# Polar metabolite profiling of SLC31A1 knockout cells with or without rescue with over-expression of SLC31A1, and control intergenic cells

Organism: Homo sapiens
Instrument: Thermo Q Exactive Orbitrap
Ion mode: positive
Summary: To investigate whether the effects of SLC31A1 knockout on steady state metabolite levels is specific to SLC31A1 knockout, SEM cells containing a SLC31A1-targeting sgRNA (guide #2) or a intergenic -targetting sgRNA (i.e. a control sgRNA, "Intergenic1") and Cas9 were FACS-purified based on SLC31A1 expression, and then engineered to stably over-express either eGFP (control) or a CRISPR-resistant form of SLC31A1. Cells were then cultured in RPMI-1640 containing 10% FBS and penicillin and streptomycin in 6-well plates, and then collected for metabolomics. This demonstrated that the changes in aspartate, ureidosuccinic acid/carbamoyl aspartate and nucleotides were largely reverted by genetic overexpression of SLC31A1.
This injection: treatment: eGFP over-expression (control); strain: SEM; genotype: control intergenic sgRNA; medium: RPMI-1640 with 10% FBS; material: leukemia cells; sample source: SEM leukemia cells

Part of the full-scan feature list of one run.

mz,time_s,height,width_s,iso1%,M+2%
281.067,515,4.1e5,10,-,-
266.087,515,3.8e5,24,-,-
89.107,515,3.8e5,19,-,-
186.039,515,3.6e5,27,-,-
207.047,515,3.6e5,24,-,-
282.118,515,3.1e5,6,-,-
400.244,515,3.1e5,29,-,-
305.002,515,3.0e5,11,-,-
145.061,515,2.9e5,25,-,-
288.119,515,2.9e5,10,-,-
72.044,515,2.8e5,24,-,-
257.076,515,2.8e5,10,-,-
165.027,515,2.7e5,10,-,-
354.120,515,2.7e5,8,-,-
273.108,515,2.6e5,19,-,-
142.086,515,2.6e5,19,-,-
383.218,515,2.5e5,11,-,-
170.045,515,2.5e5,21,-,-
347.018,515,2.5e5,17,-,-
263.087,515,2.4e5,16,-,-
173.136,515,2.4e5,81,-,-
264.108,515,2.4e5,11,-,-
151.064,515,2.4e5,8,-,-
260.076,515,2.4e5,17,-,-
327.108,515,2.3e5,10,-,-
198.112,515,2.3e5,72,-,-
163.071,515,2.2e5,19,-,-
244.118,515,2.2e5,13,-,-
291.118,515,2.1e5,54,-,-
138.055,515,2.0e5,14,-,-
262.092,515,1.9e5,37,-,-
274.103,515,1.8e5,8,-,-
408.111,515,1.8e5,10,-,-
271.092,515,1.6e5,24,-,-
117.139,515,1.5e5,40,-,-
238.092,517,1.6e6,19,-,-
205.118,517,1.5e6,10,-,-
326.089,517,1.3e6,10,-,-
201.087,517,1.2e6,16,-,-
187.108,517,1.2e6,10,-,-
